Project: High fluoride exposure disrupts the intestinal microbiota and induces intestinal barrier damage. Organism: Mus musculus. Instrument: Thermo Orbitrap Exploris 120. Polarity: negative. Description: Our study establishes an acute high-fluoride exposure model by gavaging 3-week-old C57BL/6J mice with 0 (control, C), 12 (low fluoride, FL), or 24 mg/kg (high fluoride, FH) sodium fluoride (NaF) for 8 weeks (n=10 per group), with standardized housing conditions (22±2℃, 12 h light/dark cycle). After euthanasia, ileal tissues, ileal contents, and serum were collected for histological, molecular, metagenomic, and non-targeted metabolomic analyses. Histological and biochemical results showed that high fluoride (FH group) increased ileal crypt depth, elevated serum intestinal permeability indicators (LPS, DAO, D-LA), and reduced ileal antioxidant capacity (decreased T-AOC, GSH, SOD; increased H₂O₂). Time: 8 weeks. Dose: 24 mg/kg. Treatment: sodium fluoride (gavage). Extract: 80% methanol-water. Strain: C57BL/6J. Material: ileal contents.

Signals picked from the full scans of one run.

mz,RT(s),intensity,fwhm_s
88.9879,3,2.3e6,12
146.9383,3,1.7e6,3
75.0086,3,1.6e6,7
146.9383,5,1.7e6,4
146.9383,10,1.7e6,3
146.9383,12,1.7e6,1
146.9383,17,1.7e6,5
88.9879,17,2.4e6,5
112.9854,20,5.9e5,22
146.9383,22,1.8e6,5
75.0086,23,1.6e6,20
112.9854,27,5.8e5,5
146.9383,29,1.8e6,7
88.9879,29,2.7e6,12
75.0086,30,1.5e6,8
294.8794,30,5.9e5,2
304.9078,30,3.2e6,3
170.8328,30,6.5e5,1
88.9878,30,2.0e6,1
418.8894,30,1.8e6,4
148.9494,30,1.2e6,2
275.9053,30,6.8e5,2
389.8854,31,5.3e5,2
262.9295,31,3.8e6,4
289.9484,31,1.2e6,4
376.9093,31,1.2e6,3
733.8789,31,5.9e5,2
728.8787,31,2.2e6,3
130.9833,31,2.0e6,4
788.8697,31,1.3e6,2
845.3600,31,8.0e5,2
358.9432,31,7.1e5,3
715.8815,31,5.1e5,2
586.9040,32,4.3e6,3
473.9248,32,3.9e6,3
587.9049,32,3.8e6,3
730.8783,32,3.5e6,2
614.8987,32,3.4e6,3
787.8701,32,1.4e6,2
558.9094,32,1.3e6,3
559.9105,32,1.3e6,2
701.8849,32,9.6e5,3
672.3890,32,9.5e5,2
842.8583,32,9.0e5,2
601.9017,32,8.8e5,2
960.8336,32,8.5e5,2
959.8373,32,8.3e5,2
589.4037,32,8.1e5,2
851.8491,32,7.7e5,2
276.9608,32,7.6e5,3
426.8822,32,7.6e5,3
781.8585,32,7.5e5,1
540.8979,32,7.5e5,2
616.3989,32,7.0e5,3
541.8988,32,7.0e5,2
545.4108,32,6.9e5,2
957.8397,32,6.9e5,2
552.8997,32,6.5e5,2
590.4027,32,6.2e5,1
603.4021,32,6.2e5,2
646.8926,32,6.0e5,2
717.3806,32,5.9e5,2
930.8434,32,5.9e5,2
610.8886,32,5.8e5,3
858.8361,32,5.8e5,2
760.8736,32,5.6e5,2
786.3693,32,5.4e5,1
615.3991,32,5.2e5,2
789.3695,32,5.2e5,2
690.8654,32,5.1e5,2
474.9218,32,4.2e6,3
616.8980,32,3.2e6,3
729.8795,32,2.8e6,3
672.8889,32,1.9e6,2
844.8585,32,1.7e6,2
702.8830,32,1.7e6,2
732.8783,32,1.5e6,2
604.8794,32,1.4e6,2
843.8598,32,1.2e6,2
786.8694,32,1.2e6,2
312.9023,32,1.1e6,3
560.9085,32,1.1e6,3
887.8500,32,1.1e6,1
816.8629,32,1.0e6,2
588.4038,32,9.8e5,2
700.8840,32,9.5e5,2
632.8738,32,9.5e5,3
772.8720,32,9.4e5,2
659.3913,32,7.6e5,2
729.3802,32,7.2e5,2
839.8484,32,7.2e5,2
974.8155,32,6.2e5,2
488.9008,32,6.2e5,3
671.8885,32,5.7e5,2
587.4046,32,5.6e5,2
815.8652,32,5.5e5,2
644.8942,32,5.5e5,2
666.8798,32,5.5e5,2
900.8467,32,5.4e5,3
316.8978,32,5.4e5,3
680.3786,32,5.2e5,3
736.8677,32,5.1e5,1
829.8605,32,5.0e5,2
615.8998,32,2.7e6,3
276.9525,32,2.2e6,3
602.8785,32,1.7e6,2
746.8552,32,1.3e6,2
631.8760,32,1.2e6,2
745.8565,32,1.2e6,2
603.8796,32,1.2e6,2
744.8559,32,1.1e6,3
860.8354,32,9.9e5,2
680.8780,32,9.7e5,3
794.8576,32,8.6e5,2
314.8990,32,8.0e5,3
420.8873,32,7.5e5,4
623.8873,32,5.8e5,2
595.8926,32,5.6e5,2
967.3267,32,5.6e5,2
601.4015,32,5.5e5,2
760.8331,32,5.4e5,2
908.8381,32,5.3e5,1
630.8754,32,1.4e6,2
532.8725,32,1.3e6,2
737.8678,32,9.5e5,2
245.9643,32,8.8e5,3
520.8915,32,6.8e5,3
688.8651,32,6.4e5,2
859.8368,32,6.4e5,2
244.9634,33,2.6e6,4
601.0184,33,1.9e6,1
603.0174,33,1.6e6,1
602.0197,33,1.4e6,1
714.9977,33,7.5e5,1
406.9096,33,6.6e5,3
618.9945,33,5.3e5,1
373.0579,33,3.9e6,1
487.0382,33,2.9e6,1
489.0364,33,1.8e6,1
488.0399,33,1.7e6,1
616.9961,33,9.1e5,1
246.9607,33,7.6e5,3
375.1247,33,5.0e5,1
259.0780,33,4.0e6,2
470.9031,33,3.3e6,1
455.9269,33,2.8e6,1
456.9233,33,2.4e6,1
441.0453,33,2.0e6,1
426.9309,33,1.9e6,1
382.0217,33,1.6e6,1
222.0367,33,1.3e6,2
472.9010,33,1.0e6,1
568.9027,33,9.5e5,3
636.8910,33,8.6e5,2
401.0641,33,8.3e5,1
356.9227,34,3.3e6,1
522.9131,34,3.2e6,1
590.9007,34,2.2e6,1
509.0331,34,1.9e6,1
538.8898,34,1.8e6,1
287.0841,34,1.6e6,2
307.1503,34,1.2e6,3
606.8767,34,1.1e6,1
268.0419,34,9.8e5,2
691.0000,34,6.6e5,1
517.9972,34,5.6e5,1
424.9088,34,2.8e6,1
242.9434,34,2.3e6,2
492.8958,34,2.3e6,1
327.0651,34,2.2e6,2
395.0524,34,1.8e6,2
336.0291,34,1.6e6,2
355.0710,34,1.6e6,2
658.8876,34,1.4e6,1
577.0204,34,1.0e6,1
674.8620,34,9.4e5,2
645.0078,34,8.7e5,1
660.8862,34,8.3e5,1
712.9943,34,7.9e5,1
494.8936,34,7.0e5,1
726.8748,34,7.0e5,2
508.8712,34,5.3e5,1
612.8949,34,2.9e6,1
463.0400,34,2.3e6,1
560.8832,34,2.3e6,1
531.0276,34,1.8e6,1
628.8700,34,1.8e6,1
680.8822,34,1.7e6,1
599.0147,34,1.5e6,1
696.8571,34,1.5e6,1
423.0586,34,1.2e6,2
472.0044,34,1.1e6,1
667.0019,34,9.8e5,1
748.8699,34,9.0e5,1
764.8449,34,8.7e5,1
404.0168,34,8.5e5,2
614.9898,34,7.1e5,2
644.8448,34,7.1e5,1
358.0105,34,6.5e5,2
576.8585,34,6.4e5,1
375.1374,34,6.3e5,2
547.0019,34,6.0e5,2
796.9556,34,5.6e5,1
742.8494,34,5.5e5,2
780.9821,34,5.3e5,1
816.8574,34,5.2e5,1
446.9019,34,4.0e6,2
514.8895,34,3.8e6,2
582.8766,34,3.6e6,2
634.8893,34,3.4e6,1
310.9279,34,2.6e6,2
702.8770,34,2.1e6,1
491.0464,34,1.0e6,2
559.0332,34,9.5e5,2
770.8635,34,8.7e5,1
682.9770,34,8.5e5,1
539.9922,34,8.2e5,1
627.0203,34,8.1e5,2
553.0209,34,7.5e5,2
734.9892,34,7.3e5,1
642.9954,34,6.5e5,1
281.0724,34,6.3e5,2
479.0147,34,6.1e5,2
832.8315,34,5.5e5,1
802.9752,34,5.5e5,1
838.8509,34,5.4e5,1
326.9026,34,5.4e5,2
650.8638,35,2.9e6,2
724.8711,35,2.1e6,1
718.8510,35,2.1e6,1
786.8379,35,1.4e6,1
598.8510,35,1.3e6,2
734.8252,35,1.2e6,1
666.8382,35,1.1e6,2
462.8768,35,1.0e6,2
802.8117,35,8.9e5,1
485.0339,35,8.5e5,2
621.0085,35,8.2e5,2
854.8256,35,8.2e5,1
636.9829,35,7.9e5,1
417.0468,35,7.9e5,2
688.9958,35,7.9e5,2
704.9703,35,6.5e5,1
772.9578,35,5.9e5,1
756.9828,35,5.7e5,1
870.7987,35,5.6e5,1
568.9964,35,5.4e5,1
750.9633,35,5.3e5,1
710.9838,35,5.1e5,1
377.0657,35,3.5e6,2
173.1040,35,3.5e6,3
309.0786,35,3.4e6,2
656.8838,35,3.4e6,1
552.8571,35,3.2e6,1
740.8449,35,3.2e6,1
484.8697,35,3.1e6,1
128.9593,35,3.0e6,2
620.8443,35,2.8e6,1
688.8316,35,2.4e6,1
290.0363,35,2.4e6,2
358.0235,35,2.4e6,2
445.0533,35,2.3e6,2
756.8188,35,2.1e6,1
513.0405,35,1.9e6,2
808.8319,35,1.8e6,1
426.0117,35,1.7e6,2
493.9993,35,1.6e6,1
824.8050,35,1.4e6,1
394.8894,35,1.4e6,2
530.8643,35,1.3e6,2
461.0270,35,1.3e6,2
581.0281,35,1.2e6,1
649.0153,35,1.1e6,1
393.0397,35,1.1e6,2
597.0017,35,1.1e6,1
561.9870,35,1.1e6,1
529.0144,35,1.0e6,2
664.9894,35,1.0e6,1
792.8579,35,9.7e5,1
876.8185,35,9.6e5,1
629.9732,35,8.9e5,1
577.9606,35,8.7e5,1
509.9737,35,8.3e5,1
349.0594,35,8.3e5,2
645.9475,35,8.2e5,1
732.9763,35,7.4e5,1
892.7917,35,7.4e5,1
325.0525,35,7.3e5,2
717.0018,35,6.9e5,1
704.8057,35,6.7e5,1
697.9599,35,6.3e5,1
196.9465,35,6.2e5,2
713.9339,35,6.1e5,1
501.0080,35,5.9e5,1
636.8182,35,5.7e5,1
486.8686,35,5.5e5,1
244.0310,35,5.5e5,2
568.8309,35,5.3e5,1
312.0184,35,5.1e5,2
416.8822,35,2.4e6,1
348.8947,35,1.6e6,1
265.1036,35,1.3e6,3
441.9860,35,8.4e5,2
280.9076,35,6.4e5,1
373.9975,35,5.7e5,2
500.8436,35,5.5e5,1
612.9750,35,5.2e5,1
307.9969,36,3.1e6,1
375.9841,36,2.5e6,1
240.0097,36,2.3e6,1
335.0077,36,2.0e6,1
443.9716,36,1.8e6,1
402.9949,36,1.7e6,1
685.1411,36,1.1e6,1
323.9706,36,9.7e5,1
418.9687,36,8.3e5,1
324.1169,36,5.9e5,2
617.1538,36,3.2e6,1
267.0206,36,2.4e6,1
847.1933,36,2.3e6,1
281.0361,36,2.2e6,1
327.9689,36,2.0e6,1
349.0231,36,1.6e6,1
221.9992,36,1.6e6,1
523.0884,36,1.3e6,1
281.0862,36,1.1e6,1
941.2591,36,8.8e5,1
229.0436,36,5.2e5,1
218.0153,36,5.1e5,1
278.0422,36,3.8e6,1
118.0505,36,3.2e6,1
258.0703,36,3.0e6,1
194.1030,36,2.8e6,1
272.0859,36,2.5e6,1
873.2711,36,2.4e6,2
563.1817,36,2.2e6,2
503.1603,36,2.1e6,2
259.9817,36,2.1e6,1
186.0380,36,1.6e6,1
200.0173,36,1.6e6,1
795.1799,36,1.1e6,1
302.1350,36,1.0e6,3
259.0543,36,1.0e6,1
865.2545,36,9.8e5,1
237.9873,36,7.4e5,1
239.0160,36,6.7e5,2
496.1772,36,6.5e5,1
419.1523,36,5.9e5,1
320.1000,36,5.6e5,1
858.2152,36,4.2e6,1
279.0262,36,3.9e6,1
446.1499,36,3.8e6,1
797.2664,36,3.6e6,1
292.0578,36,3.3e6,1
473.1614,36,2.8e6,1
341.1079,36,2.7e6,4
770.2556,36,2.2e6,1
79.0250,36,1.8e6,2
332.1489,36,1.8e6,1
417.9995,36,1.6e6,1
286.9772,36,1.5e6,1
334.1248,36,1.4e6,2
273.1121,36,1.4e6,1
860.3236,36,1.3e6,1
338.9905,36,1.3e6,1
265.0470,36,1.3e6,1
534.1102,36,1.2e6,1
300.0806,36,1.1e6,1
274.1405,36,1.1e6,2
161.0564,36,1.0e6,2
202.0829,36,1.0e6,2
696.1621,36,8.7e5,2
635.2139,36,8.4e5,2
608.2034,36,8.1e5,2
214.0328,36,7.6e5,1
269.0871,36,7.1e5,3
423.1324,36,6.8e5,1
820.2330,36,6.3e5,1
273.0701,36,6.2e5,1
944.2649,36,6.1e5,1
389.1298,36,5.5e5,2
362.1305,36,5.1e5,2
798.2494,37,4.3e6,1
665.2127,37,4.1e6,2
937.2239,37,3.8e6,1
293.0418,37,3.2e6,1
487.1768,37,3.2e6,2
811.2818,37,3.0e6,1
461.1502,37,2.6e6,2
460.1660,37,2.3e6,1
939.3326,37,1.5e6,1
613.1191,37,1.5e6,1
74.0246,37,1.0e6,2
374.1590,37,9.7e5,1
396.0183,37,9.7e5,2
360.1432,37,8.7e5,1
257.0445,37,8.0e5,1
399.1547,37,7.8e5,2
548.1817,37,7.2e5,1
270.0758,37,6.7e5,1
